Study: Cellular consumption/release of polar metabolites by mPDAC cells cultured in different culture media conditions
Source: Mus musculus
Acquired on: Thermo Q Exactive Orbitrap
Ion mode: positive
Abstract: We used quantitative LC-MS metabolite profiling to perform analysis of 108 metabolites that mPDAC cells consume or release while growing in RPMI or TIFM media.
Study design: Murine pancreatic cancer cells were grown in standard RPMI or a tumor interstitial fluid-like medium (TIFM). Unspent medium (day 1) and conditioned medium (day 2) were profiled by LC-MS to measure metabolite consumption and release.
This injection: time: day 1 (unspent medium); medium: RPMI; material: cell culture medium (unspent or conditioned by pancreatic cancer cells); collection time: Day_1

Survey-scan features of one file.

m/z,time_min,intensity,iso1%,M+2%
104.071,0.33,4.1e6,-,-
104.071,0.59,4.3e6,-,-
104.071,0.83,4.2e6,-,-
81.045,0.85,1.1e6,-,-
104.071,1.12,4.5e6,-,-
104.071,1.58,4.9e6,-,-
88.076,1.58,1.0e6,-,-
194.085,1.76,8.8e5,-,-
124.087,1.76,8.4e5,-,-
72.702,1.78,1.0e6,-,-
792.627,1.78,7.0e5,-,-
677.703,1.80,1.9e6,-,-
660.578,1.80,1.7e6,-,-
758.221,1.80,1.3e6,-,-
781.660,1.82,5.8e6,-,-
536.167,1.82,4.2e6,49,27
671.657,1.82,3.4e6,-,-
610.185,1.82,2.5e6,56,35
480.317,1.82,1.1e6,-,-
808.585,1.82,1.1e6,43,-
159.562,1.82,9.7e5,-,-
798.633,1.82,9.4e5,-,-
643.634,1.82,7.8e5,-,-
458.323,1.82,7.3e5,-,-
824.702,1.84,6.9e7,-,-
822.687,1.84,3.7e7,60,-
654.333,1.84,2.5e7,39,9
680.480,1.84,2.0e7,48,13
797.692,1.84,8.1e6,-,-
532.441,1.84,7.8e6,36,-
638.337,1.84,7.3e6,40,8
813.715,1.84,6.9e6,17,-
785.691,1.84,6.7e6,8,19
809.683,1.84,3.8e6,61,-
391.285,1.84,3.7e6,28,-
815.730,1.84,3.2e6,-,-
91.633,1.84,3.2e6,-,-
663.454,1.84,2.7e6,49,-
675.687,1.84,2.6e6,-,-
91.857,1.84,2.4e6,-,-
934.642,1.84,1.9e6,71,21
647.665,1.84,1.9e6,-,-
637.306,1.84,1.8e6,37,-
684.203,1.84,1.8e6,60,52
669.641,1.84,1.8e6,-,-
793.757,1.84,1.7e6,-,-
856.754,1.84,1.5e6,-,-
91.409,1.84,1.3e6,-,-
777.632,1.84,1.3e6,-,-
72.703,1.84,1.1e6,-,-
670.653,1.84,1.1e6,-,-
75.608,1.84,9.1e5,-,-
833.242,1.84,9.0e5,-,-
950.635,1.84,8.2e5,-,-
82.514,1.84,7.2e5,-,-
826.718,1.86,5.4e7,18,-
828.733,1.86,2.8e7,10,25
742.637,1.86,1.8e7,50,15
821.683,1.86,1.1e7,-,-
779.644,1.86,9.6e6,19,-
811.699,1.86,7.6e6,33,-
634.453,1.86,7.0e6,38,15
678.479,1.86,6.0e6,37,-
795.676,1.86,4.3e6,-,-
673.671,1.86,3.4e6,-,-
800.652,1.86,3.4e6,-,-
778.641,1.86,3.1e6,-,-
810.558,1.86,2.6e6,49,-
895.704,1.86,1.8e6,-,-
788.616,1.86,1.7e6,-,-
492.325,1.86,1.4e6,-,-
854.583,1.86,1.4e6,-,-
772.687,1.86,1.4e6,-,-
645.650,1.86,1.3e6,-,-
419.316,1.86,1.3e6,-,-
808.680,1.86,1.3e6,-,-
834.601,1.86,1.2e6,-,-
759.222,1.86,1.2e6,-,-
672.669,1.86,1.1e6,-,-
463.333,1.86,1.0e6,-,-
760.646,1.86,1.0e6,66,-
799.645,1.86,9.4e5,-,-
628.552,1.86,9.2e5,54,-
834.239,1.86,9.1e5,-,-
91.521,1.86,9.1e5,-,-
91.855,1.86,8.6e5,-,-
688.609,1.86,8.0e5,-,-
661.581,1.86,7.9e5,-,-
91.745,1.86,7.4e5,-,-
798.695,1.88,2.8e7,22,-
800.711,1.88,2.0e7,7,14
741.641,1.88,5.0e6,-,-
722.505,1.88,4.7e6,46,14
783.676,1.88,4.4e6,48,-
376.343,1.88,3.6e6,-,-
810.600,1.88,2.8e6,56,-
760.585,1.88,2.6e6,-,-
586.542,1.88,2.1e6,43,-
753.638,1.88,1.5e6,-,-
807.669,1.88,1.4e6,-,-
92.081,1.88,1.3e6,-,-
674.683,1.88,1.2e6,-,-
91.631,1.88,1.1e6,-,-
76.396,1.88,9.8e5,-,-
793.661,1.88,9.7e5,-,-
769.669,1.88,9.5e5,-,-
836.615,1.88,9.4e5,-,-
796.680,1.90,1.5e7,-,-
590.427,1.90,7.9e6,34,8
766.531,1.90,3.5e6,49,-
820.680,1.90,2.8e6,-,-
794.665,1.90,2.6e6,-,-
782.672,1.90,1.6e6,-,-
88.743,1.90,1.2e6,-,-
614.572,1.90,1.1e6,-,-
159.558,1.90,1.1e6,-,-
504.432,1.90,9.9e5,-,-
786.600,1.90,9.6e5,-,-
424.119,1.90,9.2e5,-,-
897.719,1.90,8.9e5,-,-
430.390,1.90,7.9e5,-,-
898.610,1.90,7.0e5,-,-
825.714,1.92,1.8e7,-,-
458.349,1.92,5.4e6,26,-
732.617,1.92,3.6e6,42,12
770.672,1.92,2.6e6,15,-
438.380,1.92,1.5e6,31,-
754.650,1.92,1.4e6,-,-
450.380,1.92,1.2e6,31,-
832.241,1.92,9.8e5,-,-
648.467,1.92,9.2e5,-,-
79.398,1.92,9.0e5,-,-
638.246,1.92,8.9e5,-,-
364.343,1.92,8.3e5,-,-
855.587,1.92,7.8e5,-,-
374.298,1.92,7.1e5,-,-
546.402,1.94,6.8e6,38,11
502.375,1.94,6.7e6,30,-
414.322,1.94,2.5e6,-,-
757.669,1.94,1.9e6,-,-
717.615,1.94,1.4e6,-,-
768.657,1.94,1.2e6,-,-
761.588,1.94,1.2e6,-,-
679.571,1.94,1.1e6,-,-
375.311,1.94,1.1e6,-,-
482.406,1.94,1.0e6,-,-
421.286,1.94,9.8e5,-,-
782.569,1.94,9.4e5,51,-
88.967,1.94,8.7e5,-,-
380.338,1.94,8.4e5,-,-
906.260,1.94,8.1e5,69,60
390.322,1.96,9.5e6,-,-
755.653,1.96,5.8e6,13,-
350.327,1.96,3.0e6,27,-
394.353,1.96,2.2e6,27,-
381.298,1.96,1.4e6,-,-
79.511,1.96,1.3e6,-,-
747.593,1.96,1.2e6,-,-
370.296,1.96,1.1e6,-,-
449.350,1.96,9.4e5,-,-
76.174,1.96,8.8e5,-,-
320.316,1.96,8.3e5,-,-
700.590,1.96,8.3e5,-,-
718.564,1.96,7.7e5,-,-
758.569,1.96,7.4e5,-,-
727.631,1.96,7.1e5,-,-
439.420,1.96,7.0e5,-,-
714.606,1.98,7.0e7,47,-
393.287,1.98,6.9e7,24,-
713.609,1.98,1.7e7,-,-
376.260,1.98,9.8e6,27,-
76.285,1.98,3.5e6,-,-
79.400,1.98,2.8e6,-,-
768.538,1.98,2.6e6,46,-
359.316,1.98,1.2e6,-,-
79.289,1.98,7.8e5,-,-
422.348,2.00,2.2e6,28,-
703.575,2.00,1.8e6,-,-
705.588,2.00,1.7e6,-,-
720.565,2.00,1.6e6,-,-
799.743,2.00,1.4e6,-,-
279.160,2.00,1.4e6,-,-
355.285,2.00,1.3e6,-,-
395.278,2.00,1.1e6,-,-
392.338,2.00,9.3e5,-,-
728.585,2.00,7.0e5,-,-
686.574,2.02,8.8e7,42,10
685.577,2.02,2.0e7,-,-
415.212,2.02,9.7e6,26,5
313.274,2.02,1.2e6,-,-
76.174,2.02,9.7e5,-,-
424.083,2.02,7.9e5,-,-
302.356,2.02,7.8e5,-,-
432.239,2.04,2.2e7,29,5
716.612,2.04,8.2e6,-,-
348.311,2.04,6.4e6,22,-
391.326,2.04,2.3e6,-,-
331.285,2.04,2.2e6,24,-
395.293,2.04,2.2e6,-,-
336.312,2.04,1.8e6,-,-
76.396,2.04,1.6e6,-,-
362.291,2.04,1.4e6,-,-
404.220,2.04,1.0e6,-,-
377.346,2.04,9.2e5,-,-
159.563,2.04,8.4e5,-,-
731.619,2.04,8.1e5,-,-
704.584,2.05,4.0e6,-,-
719.561,2.05,2.8e6,-,-
373.296,2.05,2.1e6,-,-
659.547,2.05,1.8e6,25,-
374.308,2.05,1.6e6,-,-
292.285,2.05,1.5e6,-,-
76.284,2.05,1.1e6,-,-
413.307,2.05,8.3e5,-,-
651.539,2.07,1.4e6,58,-
691.529,2.09,2.9e6,49,17
524.373,2.09,2.5e6,35,-
657.547,2.09,1.3e6,-,-
770.502,2.09,1.2e6,-,-
546.358,2.09,6.9e5,-,-
404.208,2.11,6.4e6,23,5
658.544,2.11,3.8e6,-,-
387.181,2.11,2.0e6,27,-
306.301,2.11,9.3e5,-,-
316.212,2.11,7.2e5,-,-
522.357,2.13,3.1e6,-,-
544.341,2.15,2.3e6,36,-
76.285,2.17,2.6e6,-,-
544.413,2.17,1.0e6,-,-
546.428,2.17,1.0e6,-,-
494.325,2.17,9.1e5,-,-
520.341,2.19,9.3e5,-,-
523.360,2.19,8.3e5,-,-
496.341,2.23,4.5e6,27,-
790.548,2.25,7.1e5,-,-
452.286,2.27,1.9e6,-,-
476.308,2.27,7.8e5,18,-
432.281,2.31,1.2e6,24,-
388.255,2.35,1.6e6,17,-
428.250,2.35,8.0e5,16,-
410.327,2.37,2.0e6,29,7
244.191,2.39,2.0e6,-,-
226.181,2.39,1.3e6,13,-
344.229,2.41,2.1e6,15,-
300.202,2.45,3.7e6,13,10
283.176,2.45,8.7e5,-,-
384.224,2.45,7.4e5,18,-
192.160,2.49,2.4e7,9,-
256.176,2.49,5.4e6,10,2
239.149,2.49,4.4e6,9,-
174.149,2.49,1.0e6,-,-
239.140,2.51,5.0e6,12,-
256.166,2.51,1.3e6,14,-
261.122,2.51,8.0e5,17,-
212.150,2.53,1.6e6,9,-
105.043,2.53,1.1e6,-,-
195.123,2.55,3.2e6,9,-
194.085,2.55,8.4e5,-,-
353.267,2.57,1.7e6,19,3
124.087,2.57,7.9e5,-,-
212.096,2.59,1.2e7,7,4
190.108,2.61,2.6e6,-,-
336.361,2.61,1.5e6,-,-
171.113,2.63,5.6e6,8,-
104.071,2.69,6.8e6,-,-
118.087,2.71,2.5e6,-,-
181.026,2.73,8.4e5,7,-
198.053,2.75,1.3e6,5,-
88.076,2.75,1.1e6,-,-
222.053,2.77,1.2e6,9,-
168.124,2.81,9.5e5,8,-
151.097,2.81,9.1e5,6,-
130.159,2.81,8.1e5,-,-
309.135,2.89,7.6e6,-,-
104.071,2.91,7.2e6,-,-
118.087,2.91,2.5e6,-,-
123.056,3.05,1.8e6,-,-
129.076,3.23,9.5e6,-,-
129.076,3.33,1.0e7,-,-
151.097,3.49,8.4e5,5,-
168.123,3.49,7.7e5,-,-
202.181,3.51,8.8e6,11,-
172.134,3.51,1.4e6,-,-
309.134,3.53,3.3e7,-,-
163.118,3.53,1.3e7,2,-
239.140,3.53,6.6e6,12,-
131.091,3.53,5.8e6,-,-
124.087,3.53,4.9e6,3,-
149.102,3.53,2.9e6,-,-
308.131,3.53,2.4e6,-,-
190.128,3.53,1.8e6,-,-
256.166,3.53,1.7e6,14,-
311.130,3.53,1.6e6,-,-
141.079,3.53,1.3e6,-,-
124.053,3.53,1.2e6,-,-
188.121,3.53,1.1e6,15,-
169.134,3.53,8.8e5,-,-
129.076,3.55,2.8e8,-,-
123.056,3.55,1.7e8,7,-
128.072,3.55,1.1e7,-,-
171.150,3.55,1.0e7,8,-
170.102,3.55,2.2e6,-,-
130.073,3.55,1.8e6,-,-
164.082,3.55,1.4e6,14,10
81.045,3.55,1.3e6,8,-
113.071,3.55,1.1e6,-,-
125.071,3.55,9.7e5,-,-
167.093,3.57,2.3e6,9,5
161.092,3.57,1.1e6,-,-
196.070,3.61,2.5e6,-,-
190.050,3.61,8.8e5,14,-
144.983,3.65,9.9e6,3,39
118.087,3.65,3.6e6,-,-
74.097,3.65,8.3e5,-,-
175.109,3.69,1.4e6,-,-
355.064,3.71,2.8e6,21,4
166.072,3.77,1.3e6,-,-
104.071,3.81,6.0e6,-,-
74.097,3.92,7.9e5,-,-
170.089,4.06,9.0e5,-,-
170.074,4.06,8.9e5,-,-
152.071,4.08,1.4e7,8,-
104.071,4.08,6.1e6,-,-
134.060,4.08,2.7e6,8,-
196.078,4.08,1.4e6,-,-
170.082,4.10,1.4e8,8,-
274.056,4.10,1.4e6,6,4
150.113,4.10,1.3e6,7,-
139.051,4.16,1.0e6,7,-
74.097,4.34,8.6e5,-,-
232.119,4.44,2.9e6,10,-
282.120,4.52,1.6e6,-,-
146.064,4.52,1.2e6,-,-
283.123,4.54,2.1e7,0,1
104.071,4.56,5.8e6,-,-
74.097,4.66,9.3e5,-,-
104.071,4.68,5.8e6,-,-
294.155,4.80,1.2e6,14,-
120.104,4.82,1.6e6,-,-
325.129,4.84,2.3e6,-,-
141.079,4.86,2.0e7,-,-
140.076,4.86,6.9e5,-,-
181.109,5.04,1.7e6,-,-
88.076,5.12,1.9e6,4,-
114.067,5.14,1.1e6,7,-
117.085,5.16,9.8e7,3,-
233.163,5.16,4.0e6,8,-
149.102,5.16,1.4e6,-,-
118.082,5.16,9.5e5,4,-
220.119,5.18,9.1e6,10,1
229.149,5.18,4.1e6,-,-
328.140,5.24,7.6e6,17,2
310.129,5.26,1.4e6,19,-
120.081,5.28,5.2e6,-,-
245.096,5.36,4.0e6,11,4
227.085,5.36,7.5e5,-,-
410.175,5.38,1.0e6,24,-
166.096,5.38,7.3e5,-,-
166.079,5.40,1.3e6,-,-
190.087,5.44,8.3e5,13,-
166.087,5.46,1.9e8,10,-
120.081,5.46,1.7e7,7,-
207.113,5.46,3.4e6,11,-
175.117,5.48,2.0e6,-,-
167.084,5.48,6.9e5,-,-
166.093,5.50,1.1e6,-,-
83.061,5.52,1.3e6,-,-
182.103,5.58,9.3e5,9,-
104.071,5.66,6.8e6,-,-
211.130,5.68,7.4e5,-,-
276.145,5.76,9.8e6,12,1
150.086,5.76,2.0e6,-,-
294.155,5.78,4.7e7,13,2
345.088,5.84,7.4e6,21,2
164.045,5.88,3.1e6,-,-
205.072,5.90,8.2e5,-,-
142.063,5.92,4.7e7,-,-
245.127,5.92,1.3e6,6,-
133.106,5.98,7.3e6,-,-
130.159,5.98,4.1e6,-,-
273.158,6.02,6.0e6,7,-
132.097,6.04,2.9e6,-,-
132.094,6.06,1.5e6,-,-
141.114,6.06,8.0e5,-,-
132.114,6.08,9.5e5,-,-
86.097,6.10,2.2e7,4,-
132.107,6.10,4.1e6,-,-
132.088,6.10,1.4e6,-,-
132.118,6.10,1.2e6,-,-
132.091,6.10,7.6e5,-,-
132.120,6.10,7.5e5,-,-
132.082,6.10,7.1e5,-,-
132.109,6.12,2.1e6,-,-
132.080,6.12,7.6e5,-,-
133.100,6.14,2.0e6,10,-
132.102,6.16,6.4e8,7,-
173.129,6.16,1.0e7,10,-
219.126,6.16,3.6e6,-,-
138.122,6.16,2.8e6,-,-
81.045,6.16,1.3e6,-,-
